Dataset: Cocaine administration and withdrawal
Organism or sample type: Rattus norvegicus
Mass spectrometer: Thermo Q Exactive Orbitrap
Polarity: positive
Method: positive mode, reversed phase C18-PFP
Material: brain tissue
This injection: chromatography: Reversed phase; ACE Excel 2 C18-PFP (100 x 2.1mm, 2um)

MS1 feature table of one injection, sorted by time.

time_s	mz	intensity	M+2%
377	295.0	5.5e4	-
377	295.9	3.4e4	-
378	296.9	3.3e4	-
378	196.8	1.5e5	-
378	164.1	1.0e5	-
378	179.3	4.9e4	-
378	193.2	3.3e4	-
378	275.7	3.2e4	-
379	96.1	1.3e5	-
379	127.2	1.0e5	-
379	147.2	9.7e4	-
379	146.2	7.1e4	-
379	188.0	5.3e4	-
379	128.2	3.3e4	-
379	84.2	3.2e4	-
381	212.0	4.2e4	-
382	194.0	8.3e4	-
384	210.9	3.5e4	-
385	209.1	4.5e4	-
395	209.8	1.1e5	-
